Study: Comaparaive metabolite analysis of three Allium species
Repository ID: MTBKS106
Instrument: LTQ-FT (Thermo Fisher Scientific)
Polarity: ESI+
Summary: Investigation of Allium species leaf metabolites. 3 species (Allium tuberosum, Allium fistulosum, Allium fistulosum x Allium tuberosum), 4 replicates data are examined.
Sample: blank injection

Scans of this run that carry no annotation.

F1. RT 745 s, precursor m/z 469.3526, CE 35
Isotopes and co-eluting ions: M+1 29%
picco 309.217: 12 / picco 321.061: 22 / picco 348.278: 19 / picco 353.163: 24 / picco 356.995: 12 / picco 381.135: 41 / picco 382.183: 14 / picco 414.804: 20 / picco 423.071: 47 / picco 424.135: 83 / picco 428.129: 100 / picco 441.787: 49 / picco 442.864: 24 / picco 445.783: 19 / picco 450.893: 34 / picco 452.804: 88 / picco 454.075: 99 / picco 454.848: 45.

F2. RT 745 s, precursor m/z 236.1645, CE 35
picco 86.119: 32 / picco 87.124: 15 / picco 151.083: 8 / picco 166.097: 100.

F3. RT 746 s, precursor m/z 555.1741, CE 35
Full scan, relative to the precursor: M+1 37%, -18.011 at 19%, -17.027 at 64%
picco 267.117: 8 / picco 356.166: 12 / picco 371.011: 58 / picco 371.997: 100 / picco 408.753: 14 / picco 420.903: 6 / picco 423.997: 7 / picco 490.962: 6 / picco 508.620: 13 / picco 513.872: 11 / picco 519.975: 21 / picco 526.904: 6 / picco 535.113: 8 / picco 536.324: 20 / picco 537.355: 19 / picco 538.704: 10 / picco 539.711: 7 / picco 547.369: 6.

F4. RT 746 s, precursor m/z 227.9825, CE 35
picco 166.104: 4 / picco 186.986: 100 / picco 191.159: 5 / picco 200.086: 3 / picco 204.957: 6 / picco 210.215: 11 / picco 211.140: 6 / picco 219.899: 3.

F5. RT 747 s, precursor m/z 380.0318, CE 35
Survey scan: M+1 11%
picco 310.002: 5 / picco 311.229: 28 / picco 312.003: 100.

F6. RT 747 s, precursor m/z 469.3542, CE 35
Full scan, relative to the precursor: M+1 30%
picco 324.245: 33 / picco 353.012: 21 / picco 378.334: 43 / picco 399.042: 16 / picco 400.745: 18 / picco 421.846: 16 / picco 422.995: 38 / picco 423.985: 100 / picco 425.277: 40 / picco 427.727: 16 / picco 428.351: 34 / picco 440.698: 27 / picco 441.953: 44 / picco 445.141: 28 / picco 445.843: 23 / picco 452.858: 94 / picco 453.927: 88 / picco 454.813: 84.

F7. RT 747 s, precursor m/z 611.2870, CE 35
picco 195.176: 13 / picco 196.230: 5 / picco 236.154: 6 / picco 365.318: 6 / picco 366.309: 10 / picco 368.253: 6 / picco 369.207: 9 / picco 397.279: 44 / picco 398.282: 99 / picco 399.270: 14 / picco 436.374: 8 / picco 437.232: 12 / picco 448.233: 41 / picco 449.215: 100 / picco 450.181: 18 / picco 578.257: 37 / picco 579.321: 8 / picco 593.298: 4.

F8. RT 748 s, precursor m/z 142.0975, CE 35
picco 98.031: 100 / picco 113.958: 7.

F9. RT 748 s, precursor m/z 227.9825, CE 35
picco 166.167: 4 / picco 182.083: 4 / picco 186.967: 100 / picco 191.169: 3 / picco 205.047: 6 / picco 208.755: 4 / picco 209.939: 9 / picco 211.168: 4.

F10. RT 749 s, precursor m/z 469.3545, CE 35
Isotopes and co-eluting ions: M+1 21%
picco 204.134: 16 / picco 306.021: 18 / picco 338.970: 20 / picco 353.120: 21 / picco 377.148: 55 / picco 399.931: 14 / picco 422.905: 50 / picco 424.114: 97 / picco 427.711: 56 / picco 431.960: 10 / picco 440.655: 21 / picco 441.801: 24 / picco 446.311: 11 / picco 450.930: 38 / picco 453.061: 100 / picco 453.942: 98 / picco 454.903: 30 / picco 464.884: 15.

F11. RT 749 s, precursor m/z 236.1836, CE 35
picco 86.116: 33 / picco 151.164: 8 / picco 166.056: 100.

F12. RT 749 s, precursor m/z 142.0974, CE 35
picco 98.003: 100 / picco 113.970: 8.

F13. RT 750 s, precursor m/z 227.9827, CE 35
picco 116.099: 4 / picco 166.114: 4 / picco 181.191: 3 / picco 184.062: 4 / picco 187.010: 100 / picco 205.001: 10 / picco 207.906: 3 / picco 210.152: 10 / picco 211.247: 5.

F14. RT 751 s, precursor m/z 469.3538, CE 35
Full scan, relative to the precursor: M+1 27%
picco 325.374: 19 / picco 354.158: 12 / picco 377.085: 15 / picco 382.693: 12 / picco 392.482: 20 / picco 396.002: 39 / picco 422.974: 96 / picco 424.094: 100 / picco 425.949: 22 / picco 428.061: 30 / picco 438.953: 24 / picco 440.752: 14 / picco 441.719: 23 / picco 450.724: 17 / picco 451.844: 20 / picco 452.922: 59 / picco 453.953: 94 / picco 455.015: 36.

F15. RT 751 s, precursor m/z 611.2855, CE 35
picco 195.054: 15 / picco 196.084: 6 / picco 236.198: 6 / picco 237.233: 5 / picco 365.287: 7 / picco 366.272: 12 / picco 368.127: 6 / picco 369.262: 10 / picco 397.190: 46 / picco 398.224: 97 / picco 399.327: 25 / picco 436.311: 7 / picco 437.137: 14 / picco 448.197: 40 / picco 449.215: 100 / picco 450.264: 24 / picco 578.259: 34 / picco 579.378: 12.

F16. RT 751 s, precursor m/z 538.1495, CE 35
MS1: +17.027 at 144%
picco 281.201: 27 / picco 341.269: 29 / picco 347.993: 29 / picco 424.959: 44 / picco 466.687: 25 / picco 469.843: 22 / picco 471.759: 46 / picco 478.740: 23 / picco 483.731: 31 / picco 486.411: 28 / picco 491.829: 100 / picco 495.443: 44 / picco 519.673: 57 / picco 520.346: 45 / picco 521.082: 58 / picco 522.656: 23 / picco 526.247: 64 / picco 528.787: 31.

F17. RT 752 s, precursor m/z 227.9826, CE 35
picco 88.060: 3 / picco 186.918: 100 / picco 204.954: 11 / picco 210.081: 8.

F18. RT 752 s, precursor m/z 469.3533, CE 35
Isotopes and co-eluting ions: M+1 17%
picco 307.038: 13 / picco 310.042: 13 / picco 348.236: 16 / picco 352.156: 10 / picco 352.946: 16 / picco 377.075: 26 / picco 381.131: 17 / picco 409.080: 38 / picco 422.977: 21 / picco 423.996: 75 / picco 425.040: 27 / picco 428.314: 14 / picco 441.965: 28 / picco 446.402: 10 / picco 450.682: 56 / picco 453.067: 100 / picco 454.146: 74 / picco 454.961: 35.

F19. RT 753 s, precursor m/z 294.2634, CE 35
picco 249.108: 100 / picco 252.872: 8 / picco 279.063: 7.

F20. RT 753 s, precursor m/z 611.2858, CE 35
picco 195.076: 13 / picco 196.130: 5 / picco 236.091: 6 / picco 237.144: 4 / picco 365.179: 6 / picco 366.199: 12 / picco 368.163: 7 / picco 369.184: 9 / picco 397.204: 40 / picco 398.247: 88 / picco 399.182: 17 / picco 436.232: 7 / picco 437.144: 12 / picco 448.165: 39 / picco 449.199: 100 / picco 450.290: 18 / picco 578.209: 31 / picco 579.357: 8.

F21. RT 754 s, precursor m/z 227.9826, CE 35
picco 88.039: 4 / picco 135.089: 3 / picco 165.119: 5 / picco 166.077: 4 / picco 184.079: 3 / picco 186.997: 100 / picco 204.947: 5 / picco 209.074: 6 / picco 210.032: 8.

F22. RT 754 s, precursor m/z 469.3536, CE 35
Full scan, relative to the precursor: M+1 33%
picco 325.149: 12 / picco 332.092: 21 / picco 337.192: 13 / picco 353.192: 12 / picco 377.195: 18 / picco 409.014: 20 / picco 411.683: 13 / picco 422.888: 58 / picco 424.050: 100 / picco 425.107: 14 / picco 428.134: 32 / picco 432.896: 24 / picco 441.715: 38 / picco 445.876: 21 / picco 450.973: 36 / picco 452.926: 84 / picco 453.949: 72 / picco 454.942: 32.

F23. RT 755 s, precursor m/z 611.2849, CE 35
picco 195.139: 11 / picco 196.182: 8 / picco 236.185: 5 / picco 365.331: 6 / picco 366.240: 12 / picco 368.207: 8 / picco 369.306: 11 / picco 397.302: 45 / picco 398.288: 100 / picco 399.303: 21 / picco 436.198: 5 / picco 437.209: 13 / picco 448.209: 44 / picco 449.223: 99 / picco 450.308: 27 / picco 578.244: 30 / picco 579.378: 11 / picco 593.233: 5.

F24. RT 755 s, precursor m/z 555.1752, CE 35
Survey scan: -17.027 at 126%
picco 355.080: 11 / picco 356.213: 25 / picco 371.061: 39 / picco 372.040: 100 / picco 407.413: 6 / picco 408.707: 11 / picco 431.354: 6 / picco 452.022: 9 / picco 496.407: 7 / picco 505.934: 8 / picco 508.797: 21 / picco 509.845: 7 / picco 519.871: 11 / picco 536.354: 15 / picco 537.072: 11 / picco 537.848: 10 / picco 538.503: 7 / picco 539.615: 44.

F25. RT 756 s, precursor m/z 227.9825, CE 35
picco 130.167: 3 / picco 184.068: 6 / picco 186.896: 100 / picco 204.963: 6 / picco 210.236: 5 / picco 212.264: 3.

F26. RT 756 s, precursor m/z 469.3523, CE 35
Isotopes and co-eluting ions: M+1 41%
picco 338.057: 16 / picco 367.788: 11 / picco 369.014: 12 / picco 377.209: 33 / picco 378.991: 13 / picco 395.743: 11 / picco 422.825: 60 / picco 423.960: 68 / picco 424.972: 21 / picco 427.985: 57 / picco 432.808: 24 / picco 440.953: 11 / picco 441.799: 20 / picco 451.035: 34 / picco 452.988: 100 / picco 453.864: 77 / picco 454.869: 58 / picco 464.219: 11.

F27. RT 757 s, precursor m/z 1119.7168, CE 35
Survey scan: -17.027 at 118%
picco 1053.257: 100.

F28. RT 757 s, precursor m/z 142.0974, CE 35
picco 98.019: 100 / picco 114.039: 8.

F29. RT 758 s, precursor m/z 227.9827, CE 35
picco 88.116: 7 / picco 182.088: 4 / picco 183.972: 4 / picco 186.976: 100 / picco 209.204: 14 / picco 210.211: 14 / picco 211.086: 5 / picco 212.206: 3.

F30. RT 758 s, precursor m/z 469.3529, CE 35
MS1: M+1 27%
picco 320.258: 10 / picco 352.155: 23 / picco 353.882: 22 / picco 376.951: 16 / picco 381.041: 13 / picco 400.910: 12 / picco 408.918: 24 / picco 422.951: 73 / picco 424.083: 100 / picco 425.003: 47 / picco 425.764: 17 / picco 428.047: 60 / picco 442.544: 22 / picco 451.910: 16 / picco 453.046: 99 / picco 453.964: 49 / picco 454.889: 72 / picco 459.821: 15.

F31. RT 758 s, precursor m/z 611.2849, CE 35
picco 195.116: 14 / picco 196.114: 6 / picco 236.139: 8 / picco 365.237: 6 / picco 366.215: 11 / picco 368.253: 5 / picco 369.253: 10 / picco 397.254: 44 / picco 398.242: 100 / picco 399.213: 17 / picco 436.207: 7 / picco 437.176: 13 / picco 448.160: 42 / picco 449.202: 97 / picco 450.227: 16 / picco 578.267: 31 / picco 579.315: 8 / picco 593.293: 5.

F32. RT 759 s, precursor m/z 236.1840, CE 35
picco 151.127: 9 / picco 166.076: 100 / picco 221.168: 4.

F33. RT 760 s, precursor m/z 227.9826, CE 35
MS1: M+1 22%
picco 102.089: 6 / picco 109.041: 5 / picco 121.111: 4 / picco 166.107: 4 / picco 169.193: 3 / picco 186.950: 100 / picco 204.907: 8 / picco 210.137: 11 / picco 211.261: 4 / picco 212.147: 7.

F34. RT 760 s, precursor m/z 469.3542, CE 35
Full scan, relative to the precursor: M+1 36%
picco 353.019: 13 / picco 377.133: 37 / picco 383.230: 11 / picco 392.940: 10 / picco 409.253: 9 / picco 410.017: 15 / picco 412.893: 18 / picco 422.891: 30 / picco 424.047: 100 / picco 425.047: 8 / picco 428.094: 25 / picco 440.281: 13 / picco 442.021: 35 / picco 445.271: 15 / picco 450.927: 28 / picco 453.012: 50 / picco 454.073: 43 / picco 454.873: 19.

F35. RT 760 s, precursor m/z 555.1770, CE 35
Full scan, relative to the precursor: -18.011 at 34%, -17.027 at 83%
picco 267.112: 8 / picco 355.069: 13 / picco 356.176: 29 / picco 370.881: 57 / picco 372.003: 100 / picco 408.860: 12 / picco 490.399: 13 / picco 509.581: 8 / picco 513.893: 8 / picco 518.531: 8 / picco 519.953: 23 / picco 526.585: 12 / picco 536.495: 25 / picco 537.425: 36 / picco 538.654: 8 / picco 539.827: 8 / picco 540.809: 10 / picco 548.870: 10.

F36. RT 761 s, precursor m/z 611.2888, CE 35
picco 195.133: 13 / picco 196.185: 6 / picco 236.184: 6 / picco 365.386: 6 / picco 366.284: 11 / picco 368.245: 6 / picco 369.205: 10 / picco 397.278: 40 / picco 398.256: 89 / picco 399.208: 15 / picco 436.246: 5 / picco 437.213: 13 / picco 448.237: 38 / picco 449.232: 100 / picco 450.208: 20 / picco 578.291: 28 / picco 579.276: 7 / picco 593.221: 5.

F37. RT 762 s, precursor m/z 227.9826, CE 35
picco 88.081: 7 / picco 102.108: 5 / picco 128.091: 3 / picco 130.076: 3 / picco 186.967: 100 / picco 193.104: 3 / picco 204.895: 7 / picco 211.111: 5 / picco 213.099: 3.

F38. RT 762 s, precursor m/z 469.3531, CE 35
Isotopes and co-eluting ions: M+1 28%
picco 320.218: 9 / picco 341.014: 7 / picco 352.998: 30 / picco 356.254: 10 / picco 377.380: 20 / picco 381.129: 9 / picco 396.053: 14 / picco 409.178: 28 / picco 422.946: 48 / picco 424.110: 100 / picco 427.955: 29 / picco 441.240: 14 / picco 441.991: 17 / picco 444.867: 13 / picco 452.064: 12 / picco 452.949: 80 / picco 453.868: 23 / picco 454.829: 47.

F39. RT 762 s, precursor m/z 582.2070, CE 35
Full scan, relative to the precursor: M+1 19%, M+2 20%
picco 223.134: 5 / picco 267.114: 4 / picco 355.005: 27 / picco 371.056: 100 / picco 452.032: 7 / picco 518.841: 8 / picco 535.936: 4.

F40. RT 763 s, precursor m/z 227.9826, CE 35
picco 121.014: 4 / picco 166.190: 4 / picco 183.956: 5 / picco 187.029: 100 / picco 200.183: 3 / picco 205.027: 6 / picco 210.082: 15.

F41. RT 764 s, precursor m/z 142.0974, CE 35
picco 98.002: 100 / picco 114.044: 7.

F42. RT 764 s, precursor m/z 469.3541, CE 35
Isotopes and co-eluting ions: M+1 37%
picco 352.144: 14 / picco 377.203: 36 / picco 381.049: 17 / picco 397.417: 9 / picco 422.476: 10 / picco 423.292: 27 / picco 424.061: 100 / picco 424.869: 29 / picco 427.096: 18 / picco 428.255: 26 / picco 429.698: 9 / picco 441.858: 23 / picco 450.960: 9 / picco 451.978: 16 / picco 452.912: 47 / picco 453.897: 69 / picco 455.093: 65 / picco 457.440: 13.

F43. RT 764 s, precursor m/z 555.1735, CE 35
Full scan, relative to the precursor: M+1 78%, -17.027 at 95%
picco 354.963: 8 / picco 371.050: 64 / picco 371.970: 100 / picco 407.265: 7 / picco 408.778: 15 / picco 467.000: 7 / picco 481.686: 11 / picco 499.242: 7 / picco 508.872: 16 / picco 519.801: 19 / picco 521.200: 6 / picco 536.469: 16 / picco 537.318: 8 / picco 538.117: 9 / picco 539.826: 20 / picco 540.607: 7 / picco 544.532: 10 / picco 548.487: 19.

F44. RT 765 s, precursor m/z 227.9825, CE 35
picco 102.117: 6 / picco 165.093: 6 / picco 185.135: 5 / picco 187.018: 100 / picco 204.843: 11 / picco 207.140: 4 / picco 210.178: 12 / picco 211.205: 4 / picco 212.202: 3.

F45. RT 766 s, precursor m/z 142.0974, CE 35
picco 97.981: 100 / picco 113.992: 7.

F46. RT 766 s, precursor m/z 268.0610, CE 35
picco 108.942: 4 / picco 176.168: 5 / picco 202.024: 5 / picco 204.022: 15 / picco 212.085: 4 / picco 221.134: 3 / picco 225.219: 6 / picco 227.158: 36 / picco 240.054: 47 / picco 241.081: 5 / picco 244.831: 10 / picco 249.239: 10 / picco 250.070: 20 / picco 251.282: 15 / picco 252.015: 82 / picco 252.967: 100.

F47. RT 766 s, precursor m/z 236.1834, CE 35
picco 151.103: 9 / picco 166.110: 100 / picco 221.140: 4.

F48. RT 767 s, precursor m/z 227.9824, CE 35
picco 186.932: 100 / picco 199.224: 3 / picco 205.084: 8 / picco 209.218: 6 / picco 209.990: 9.

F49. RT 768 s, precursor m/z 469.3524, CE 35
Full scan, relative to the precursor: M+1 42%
picco 286.869: 17 / picco 353.139: 34 / picco 376.116: 18 / picco 377.078: 14 / picco 399.191: 16 / picco 409.789: 14 / picco 422.969: 65 / picco 424.049: 77 / picco 425.438: 23 / picco 427.661: 35 / picco 428.720: 17 / picco 432.940: 14 / picco 450.254: 14 / picco 451.245: 19 / picco 452.794: 54 / picco 453.917: 100 / picco 454.901: 31 / picco 461.350: 11.

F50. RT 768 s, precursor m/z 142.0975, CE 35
picco 97.975: 100 / picco 114.013: 7.

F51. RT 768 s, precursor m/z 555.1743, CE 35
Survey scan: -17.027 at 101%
picco 356.132: 29 / picco 370.990: 71 / picco 371.965: 100 / picco 408.859: 12 / picco 458.789: 12 / picco 495.047: 9 / picco 508.719: 31 / picco 509.930: 11 / picco 511.223: 7 / picco 519.181: 18 / picco 519.930: 24 / picco 526.308: 10 / picco 527.432: 11 / picco 536.330: 13 / picco 537.225: 13 / picco 540.546: 15 / picco 542.993: 16 / picco 548.803: 8.

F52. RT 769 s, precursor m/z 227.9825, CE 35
picco 102.116: 5 / picco 164.989: 5 / picco 166.131: 9 / picco 179.221: 3 / picco 184.036: 5 / picco 185.815: 4 / picco 186.985: 100 / picco 200.003: 4 / picco 205.029: 7 / picco 209.108: 9 / picco 210.067: 19 / picco 211.143: 4.

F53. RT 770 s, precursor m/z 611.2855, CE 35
picco 195.071: 12 / picco 196.193: 6 / picco 236.243: 6 / picco 365.169: 6 / picco 366.282: 12 / picco 367.294: 5 / picco 368.281: 8 / picco 369.238: 9 / picco 397.241: 38 / picco 398.307: 94 / picco 399.366: 18 / picco 436.157: 8 / picco 437.216: 9 / picco 448.217: 38 / picco 449.238: 100 / picco 450.289: 24 / picco 578.300: 29 / picco 579.308: 8.

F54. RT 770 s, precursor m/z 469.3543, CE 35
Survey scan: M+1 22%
picco 325.137: 10 / picco 353.005: 7 / picco 377.092: 37 / picco 381.978: 10 / picco 396.376: 21 / picco 397.107: 11 / picco 423.349: 24 / picco 424.072: 100 / picco 425.033: 20 / picco 427.815: 36 / picco 433.900: 7 / picco 441.845: 30 / picco 445.740: 12 / picco 447.544: 11 / picco 451.132: 29 / picco 453.050: 48 / picco 453.980: 52 / picco 454.785: 7.

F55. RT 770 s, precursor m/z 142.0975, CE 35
picco 97.955: 100 / picco 114.005: 7.

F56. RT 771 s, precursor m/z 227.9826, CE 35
picco 102.031: 4 / picco 182.018: 5 / picco 185.019: 3 / picco 186.890: 100 / picco 204.988: 7 / picco 210.094: 5 / picco 211.153: 4 / picco 212.149: 4.

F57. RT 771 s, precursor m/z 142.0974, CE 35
picco 97.979: 100 / picco 113.977: 8.

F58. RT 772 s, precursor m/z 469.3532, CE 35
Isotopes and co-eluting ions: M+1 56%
picco 353.081: 8 / picco 354.924: 8 / picco 377.313: 14 / picco 381.663: 6 / picco 393.868: 6 / picco 395.941: 13 / picco 398.365: 7 / picco 406.806: 12 / picco 424.064: 100 / picco 427.415: 14 / picco 428.099: 26 / picco 440.795: 20 / picco 441.884: 24 / picco 446.896: 7 / picco 451.197: 21 / picco 453.194: 12 / picco 453.890: 35 / picco 454.929: 20.

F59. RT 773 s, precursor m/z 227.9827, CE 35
picco 135.040: 3 / picco 165.073: 5 / picco 166.149: 4 / picco 182.017: 5 / picco 184.205: 4 / picco 186.905: 100 / picco 205.040: 6.

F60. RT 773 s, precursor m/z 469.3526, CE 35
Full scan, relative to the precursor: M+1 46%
picco 214.942: 7 / picco 353.133: 16 / picco 377.255: 33 / picco 378.022: 14 / picco 397.104: 8 / picco 422.344: 9 / picco 422.956: 16 / picco 423.984: 66 / picco 425.014: 15 / picco 427.832: 31 / picco 437.796: 7 / picco 440.388: 7 / picco 441.422: 15 / picco 450.980: 25 / picco 452.973: 100 / picco 453.930: 16 / picco 455.024: 38 / picco 459.523: 9.

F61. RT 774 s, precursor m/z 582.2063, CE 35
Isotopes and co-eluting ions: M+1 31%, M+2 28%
picco 267.024: 3 / picco 355.145: 28 / picco 370.994: 100 / picco 451.741: 6 / picco 518.973: 9.

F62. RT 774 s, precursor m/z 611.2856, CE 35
picco 195.065: 12 / picco 196.185: 5 / picco 236.080: 6 / picco 365.278: 7 / picco 366.277: 11 / picco 367.321: 4 / picco 368.223: 5 / picco 369.194: 10 / picco 397.268: 47 / picco 398.230: 97 / picco 399.292: 19 / picco 436.258: 6 / picco 437.161: 13 / picco 448.200: 41 / picco 449.202: 100 / picco 450.263: 17 / picco 578.204: 33 / picco 579.349: 9.

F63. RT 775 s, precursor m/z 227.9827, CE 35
picco 102.136: 3 / picco 165.975: 4 / picco 175.203: 3 / picco 184.014: 6 / picco 186.996: 100 / picco 200.133: 4 / picco 204.899: 10 / picco 210.179: 8 / picco 211.970: 4.

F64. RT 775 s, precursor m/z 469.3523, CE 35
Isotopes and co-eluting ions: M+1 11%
picco 235.170: 15 / picco 264.300: 13 / picco 337.796: 11 / picco 353.026: 38 / picco 377.002: 63 / picco 382.250: 18 / picco 410.957: 18 / picco 422.979: 33 / picco 424.052: 86 / picco 424.709: 29 / picco 425.760: 20 / picco 428.064: 79 / picco 434.143: 13 / picco 440.772: 15 / picco 450.937: 49 / picco 453.054: 83 / picco 453.988: 100 / picco 454.954: 42.

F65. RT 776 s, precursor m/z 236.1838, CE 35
picco 151.037: 8 / picco 166.108: 100 / picco 221.101: 4.

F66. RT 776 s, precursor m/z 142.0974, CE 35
picco 98.099: 100 / picco 114.017: 8.

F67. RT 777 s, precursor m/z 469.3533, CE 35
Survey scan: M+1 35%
picco 311.222: 12 / picco 352.898: 14 / picco 354.841: 8 / picco 377.061: 42 / picco 394.931: 42 / picco 410.074: 8 / picco 422.770: 50 / picco 423.999: 100 / picco 425.164: 11 / picco 426.119: 7 / picco 427.128: 11 / picco 428.085: 28 / picco 441.956: 40 / picco 445.317: 16 / picco 451.167: 19 / picco 452.983: 46 / picco 453.964: 24 / picco 454.858: 31.

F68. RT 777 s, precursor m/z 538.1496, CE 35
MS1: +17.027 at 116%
picco 377.256: 73 / picco 424.505: 95 / picco 444.037: 40 / picco 446.284: 50 / picco 448.771: 36 / picco 458.354: 38 / picco 462.225: 65 / picco 469.740: 48 / picco 491.745: 32 / picco 492.722: 43 / picco 496.784: 51 / picco 506.892: 32 / picco 510.330: 58 / picco 516.310: 28 / picco 519.691: 100 / picco 520.910: 90 / picco 523.627: 63 / picco 530.032: 29.

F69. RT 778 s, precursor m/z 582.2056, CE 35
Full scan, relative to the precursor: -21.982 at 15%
picco 207.041: 3 / picco 222.986: 4 / picco 267.145: 5 / picco 281.143: 5 / picco 355.155: 26 / picco 371.014: 100 / picco 451.936: 8 / picco 518.814: 12 / picco 535.818: 4.

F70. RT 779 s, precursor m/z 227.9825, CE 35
picco 116.154: 4 / picco 130.157: 3 / picco 165.176: 4 / picco 186.971: 100 / picco 200.142: 3 / picco 204.915: 9 / picco 210.147: 9 / picco 211.081: 5.

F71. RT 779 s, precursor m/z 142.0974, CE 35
picco 98.013: 100 / picco 113.946: 7.

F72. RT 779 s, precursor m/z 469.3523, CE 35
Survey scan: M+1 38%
picco 321.392: 13 / picco 355.061: 15 / picco 366.906: 33 / picco 377.135: 28 / picco 408.934: 27 / picco 412.982: 28 / picco 423.037: 56 / picco 424.109: 100 / picco 425.101: 27 / picco 427.702: 34 / picco 440.393: 29 / picco 441.379: 61 / picco 450.298: 21 / picco 451.289: 13 / picco 452.926: 70 / picco 453.953: 100 / picco 454.868: 26 / picco 456.034: 37.

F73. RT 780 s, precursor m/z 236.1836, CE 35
picco 87.100: 18 / picco 151.128: 9 / picco 166.116: 100 / picco 221.157: 3.

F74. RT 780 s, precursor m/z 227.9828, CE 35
picco 88.029: 10 / picco 102.108: 7 / picco 116.114: 5 / picco 121.152: 3 / picco 128.150: 3 / picco 155.911: 6 / picco 166.206: 3 / picco 171.156: 7 / picco 184.135: 5 / picco 186.958: 100 / picco 193.110: 3 / picco 200.008: 3 / picco 204.943: 11 / picco 209.268: 6 / picco 211.007: 3.
